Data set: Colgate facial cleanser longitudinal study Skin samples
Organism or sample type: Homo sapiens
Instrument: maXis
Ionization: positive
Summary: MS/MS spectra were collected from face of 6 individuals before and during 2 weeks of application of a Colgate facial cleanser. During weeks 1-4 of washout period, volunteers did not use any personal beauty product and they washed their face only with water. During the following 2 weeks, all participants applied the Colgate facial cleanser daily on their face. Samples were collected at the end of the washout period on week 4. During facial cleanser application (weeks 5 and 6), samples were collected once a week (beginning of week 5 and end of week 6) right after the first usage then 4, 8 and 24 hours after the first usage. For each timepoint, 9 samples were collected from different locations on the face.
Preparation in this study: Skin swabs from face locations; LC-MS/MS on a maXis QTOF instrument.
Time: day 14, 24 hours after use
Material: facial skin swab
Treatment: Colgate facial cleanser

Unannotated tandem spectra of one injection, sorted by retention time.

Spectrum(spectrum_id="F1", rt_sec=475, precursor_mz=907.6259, mass_to_charge=[177.1164,179.1188,180.1319,192.1123,196.1393,233.1768,297.1203,317.1553,337.2404,353.1884,386.3954,402.2751,403.3601,449.3272,599.3140,618.3972,639.3887,664.3837,702.4785,753.4832,851.5231,903.6761,904.6180,904.6929,905.6040,905.6915,905.8431,907.6362], abundance=[1,1,2,1,1,1,2,1,1,1,1,1,1,1,1,1,1,1,1,1,1,2,2,1,2,1,1,100])

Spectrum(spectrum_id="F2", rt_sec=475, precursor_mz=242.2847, mass_to_charge=[168.1469,233.2127,242.2868], abundance=[14,10,100])

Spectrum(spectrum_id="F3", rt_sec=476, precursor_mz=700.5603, mass_to_charge=[89.0550,114.1352,132.0978,133.0860,143.1011,177.1122,178.1136,221.1368,225.2531,234.1803,253.9881,283.2691,295.1523,337.1037,350.2041,385.2447,386.1891,401.2391,403.2327,423.2457,449.2673,617.4664,639.4954,639.5327,665.2178,683.5366,698.4496,700.5656], abundance=[7,5,7,10,8,8,6,14,6,5,6,12,5,19,6,8,7,10,6,6,7,5,8,8,5,8,6,100])

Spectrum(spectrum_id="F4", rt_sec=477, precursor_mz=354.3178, mass_to_charge=[93.9949,99.0636,121.0992,135.0853,175.1441,223.0899,228.1830,233.2171,242.0536,263.0114,273.2589,310.3048,331.3043,331.8575,332.3055,335.2769,351.3197,352.2411], abundance=[9,64,34,51,40,27,20,13,40,35,26,32,100,17,60,26,32,36])

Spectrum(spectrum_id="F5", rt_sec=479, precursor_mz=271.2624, mass_to_charge=[79.9918,135.1191,167.1459,181.1618,211.2020,243.2117,266.1791], abundance=[11,100,46,44,63,35,38])

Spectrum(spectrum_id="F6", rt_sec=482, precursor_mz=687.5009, mass_to_charge=[433.2116,684.5444,685.4581,685.5276,687.4983], abundance=[1,1,1,1,100])

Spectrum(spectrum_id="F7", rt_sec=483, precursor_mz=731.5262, mass_to_charge=[117.0854,175.1045,179.1209,191.1010,211.1351,251.1234,280.2597,294.2299,324.1189,325.1544,339.2217,358.8510,437.3424,502.3921,529.3531,543.3683,593.3366,612.4913,651.4517,652.3937,673.4374,727.5355,728.5621,728.7307,729.4496,729.5024,729.5912,731.5234], abundance=[1,1,1,1,1,1,1,1,1,1,1,1,1,1,1,1,1,1,1,1,1,1,1,1,1,1,1,100])

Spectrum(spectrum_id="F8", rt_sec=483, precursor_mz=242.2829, mass_to_charge=[103.0726,242.2831], abundance=[2,100])

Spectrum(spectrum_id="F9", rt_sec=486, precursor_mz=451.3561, mass_to_charge=[95.0803,161.1311,173.1304,177.1635,187.1469,189.1768,201.1589,203.1695,203.1946,205.1073,217.1925,221.1061,222.2701,231.1324,241.1322,247.1650,255.2151,261.1724,267.2661,273.1875,311.2863,313.2142,391.3348,433.2722,449.1299,449.3183,449.3696,451.3498], abundance=[12,15,14,45,46,17,23,13,18,16,39,15,14,14,15,12,12,12,18,15,20,16,18,13,12,33,21,100])

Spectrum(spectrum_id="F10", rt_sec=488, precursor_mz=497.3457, mass_to_charge=[89.0570,121.0675,133.0942,149.0994,165.1293,177.1254,217.0798,240.2424,281.1698,294.9518,353.2679,393.2639,439.1715,443.3201,459.3130,478.4492,479.3304,479.3633,494.3476,494.4541,495.2486,495.3425,495.4227,497.3449], abundance=[6,3,5,5,5,5,5,3,6,5,4,5,5,3,3,1,4,5,5,5,3,9,6,100])

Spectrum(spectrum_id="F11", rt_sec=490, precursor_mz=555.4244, mass_to_charge=[95.0856,131.0690,133.0878,174.1145,175.0960,175.1316,191.1045,199.1265,242.2869,244.2249,299.2513,301.1317,319.1542,327.2828,332.1834,351.2075,371.0888,410.3364,439.2771,455.3484,521.3112,536.4869,538.4761,539.4786,552.4911,553.3687,553.4432,555.4201], abundance=[8,4,6,6,5,4,7,6,5,4,3,5,7,4,3,3,3,6,4,5,4,5,8,5,3,5,4,100])

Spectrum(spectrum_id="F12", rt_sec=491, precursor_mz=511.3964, mass_to_charge=[99.0436,109.0600,123.1127,151.0718,157.0496,157.0699,181.1255,183.0985,189.0828,209.1129,244.2288,245.2241,272.2600,283.2960,297.2205,298.2228,314.1041,339.2867,355.2668,398.2829,417.2369,433.4064,451.3567,473.3020,508.3631,509.2725,509.3434,511.4007], abundance=[7,6,6,9,7,5,10,5,5,7,6,5,5,6,6,6,6,8,8,5,6,8,5,6,8,5,10,100])

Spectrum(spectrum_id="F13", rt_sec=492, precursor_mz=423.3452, mass_to_charge=[97.1030,123.0430,123.1183,135.1182,136.1217,137.1320,153.0512,155.1035,177.1314,192.1841,197.1335,256.2538,341.2842,361.2683,379.2251,384.2105,406.4065,421.2474,421.3799,423.3454], abundance=[7,5,4,4,3,4,6,4,3,6,7,3,4,5,3,3,6,8,2,100])

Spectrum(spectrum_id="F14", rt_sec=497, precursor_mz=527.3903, mass_to_charge=[115.1132,173.1191,174.1391,193.1257,227.1383,243.1332,245.1367,259.0647,265.1588,272.1589,277.2162,297.3064,341.3025,355.2470,397.3371,419.3768,427.2312,427.3398,470.3629,494.2677,494.4028,507.3503,509.3088,510.3908,510.4800,524.8530,525.3732,527.3870], abundance=[10,6,5,9,11,15,8,8,8,6,9,10,21,5,7,8,6,6,6,7,9,5,11,5,4,10,10,100])

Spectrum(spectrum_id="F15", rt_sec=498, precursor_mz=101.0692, mass_to_charge=[100.0752,100.1131,101.0719], abundance=[9,17,100])

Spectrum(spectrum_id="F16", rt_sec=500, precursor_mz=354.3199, mass_to_charge=[77.0041,97.0495,117.0715,131.0872,133.0349,147.0813,183.0627,191.1841,230.1360,237.1107,239.1472,255.2340,263.2383,291.2732,294.2878,295.3025,313.3351,314.1875,331.2601,331.3077,331.9002,332.2960,352.3494,354.3217], abundance=[25,14,5,13,9,16,10,18,11,22,11,13,6,21,10,11,14,11,17,55,14,34,8,100])

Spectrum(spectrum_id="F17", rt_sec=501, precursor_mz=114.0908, mass_to_charge=[97.0628,114.0925], abundance=[15,100])

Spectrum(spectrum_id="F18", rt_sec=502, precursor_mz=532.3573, mass_to_charge=[89.0585,109.0994,115.1078,123.1207,157.1050,173.1548,175.0785,177.1082,199.0912,221.1471,233.1737,254.2845,261.1840,263.1588,266.2391,273.1153,277.1398,282.2822,329.1638,342.3519,343.3371,359.2828,405.3545,411.3032,425.3795,481.2496,529.9001,532.3610], abundance=[15,19,17,17,22,24,24,29,17,25,17,16,15,17,17,18,16,20,16,23,18,18,22,19,15,17,19,100])

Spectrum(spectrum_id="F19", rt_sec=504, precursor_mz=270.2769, mass_to_charge=[143.1074,151.1485,190.1065,197.9477,229.2151], abundance=[76,66,48,78,100])

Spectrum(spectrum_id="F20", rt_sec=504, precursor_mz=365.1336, mass_to_charge=[109.0609,163.1509,177.0524,195.1690,237.1049,309.0945,347.3310,363.2057,365.1330], abundance=[13,10,17,13,11,18,8,12,100])

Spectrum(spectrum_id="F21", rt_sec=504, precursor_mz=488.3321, mass_to_charge=[112.1148,169.1919,175.0966,179.1050,189.0907,206.0796,211.1269,212.1300,233.1121,234.1205,235.1136,241.2506,251.0766,274.1470,284.1787,331.1768,342.3383,352.1948,365.1826,453.0724,467.3890,475.3165,477.3385,477.8422,479.2505,486.3750,488.3316], abundance=[13,16,17,17,19,10,10,13,100,21,13,13,6,8,15,10,10,19,6,7,16,12,3,15,4,12,68])

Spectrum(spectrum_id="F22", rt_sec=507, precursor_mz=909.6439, mass_to_charge=[139.1112,176.1482,203.1812,204.1054,209.0769,231.1905,235.0867,236.1404,242.2916,261.1147,263.1747,321.2284,355.2005,439.1808,507.3430,516.3707,517.3728,518.3913,519.3660,522.3528,529.3703,595.3200,746.5527,796.5349,821.5598,905.7037,907.7025,909.6439], abundance=[4,5,3,5,3,3,3,4,3,4,3,4,4,5,3,4,4,7,6,4,6,3,3,3,3,3,3,100])

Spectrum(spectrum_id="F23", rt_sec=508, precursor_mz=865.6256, mass_to_charge=[109.1028,125.0607,181.1163,193.1194,194.0853,255.2215,257.1361,283.2614,301.1642,336.0509,387.2170,393.2832,394.2188,472.3785,475.3383,475.4402,478.3801,479.3448,492.3253,495.2905,605.4841,663.4164,794.0428,807.5446,846.6501,862.6506,863.5776,865.6225], abundance=[4,6,4,3,5,4,5,3,3,6,4,4,4,3,4,4,3,4,3,7,3,3,5,5,5,4,4,100])

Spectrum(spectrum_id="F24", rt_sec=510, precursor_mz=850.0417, mass_to_charge=[101.0577,107.0873,133.0872,223.0895,227.9321,233.1221,250.9127,257.1908,258.9749,267.2418,281.2450,299.9289,310.2938,359.9474,377.3138,459.3042,501.0089,523.9656,563.4158,583.9796,655.9674,674.2512,675.9845,808.0121,809.0000,846.6244,847.0861,847.6056], abundance=[6,8,6,9,7,6,6,6,6,5,5,10,6,6,6,6,6,5,7,8,5,6,13,100,34,6,5,15])

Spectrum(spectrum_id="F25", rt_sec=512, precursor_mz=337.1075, mass_to_charge=[97.1048,109.0623,125.0995,205.1973,235.9778,258.1417,279.2568,318.0706,321.3102,322.3214,335.1859,335.2166,337.1058], abundance=[10,15,11,11,8,10,2,8,6,15,17,25,100])

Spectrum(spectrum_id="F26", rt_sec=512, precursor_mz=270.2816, mass_to_charge=[97.0981,109.0998,129.0903,143.1086,207.1734,229.2093,243.2254], abundance=[51,48,54,60,30,100,26])

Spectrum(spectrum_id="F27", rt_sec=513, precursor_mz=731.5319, mass_to_charge=[101.0602,117.0883,175.1338,191.1061,236.2370,241.1533,307.1749,314.2967,323.2269,331.1486,349.2471,350.0735,353.2115,407.3152,408.2418,421.1573,423.3496,426.3878,446.2692,447.2831,531.3409,555.5353,562.4302,563.4119,710.5174,729.4998,729.5435,731.5270], abundance=[7,12,7,7,7,8,9,6,8,6,8,10,7,8,8,9,6,6,7,6,6,7,6,6,8,11,6,100])

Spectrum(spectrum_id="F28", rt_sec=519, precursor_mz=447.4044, mass_to_charge=[103.0215,113.1242,117.0907,166.0973,175.1328,195.1150,195.1341,195.2217,197.2199,198.2350,231.1332,255.2762,256.2751,279.0788,283.2653,313.3144,314.3205,333.1153,361.0389,362.0587,399.2292,418.9993,429.3632,429.4136,431.3838,445.2378,445.3274,447.4084], abundance=[15,16,22,15,32,11,23,18,18,19,14,32,15,17,13,26,27,13,16,14,14,12,15,12,18,49,11,100])

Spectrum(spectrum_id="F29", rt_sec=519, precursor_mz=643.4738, mass_to_charge=[135.1034,165.0907,233.0776,253.2258,254.2281,269.0808,279.1684,297.2785,301.2200,317.1842,329.2108,334.2223,343.1962,352.1910,359.2133,363.1980,366.2779,385.2132,385.2718,387.2123,395.2047,443.3086,447.2791,494.3212,627.5031,640.4293,641.4387,643.4725], abundance=[3,3,5,3,2,4,2,3,3,3,3,3,3,2,2,3,3,3,3,2,3,4,3,3,3,5,5,100])

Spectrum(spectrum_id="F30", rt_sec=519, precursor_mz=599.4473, mass_to_charge=[117.0850,125.0804,161.1128,182.1041,195.1273,219.1156,229.0065,243.2904,259.1781,273.1016,281.2410,282.2476,294.2778,299.2578,361.3094,475.2936,596.5093,597.4451,597.5284,599.4474], abundance=[1,1,1,1,1,1,1,1,1,1,1,1,1,1,1,1,1,1,1,100])
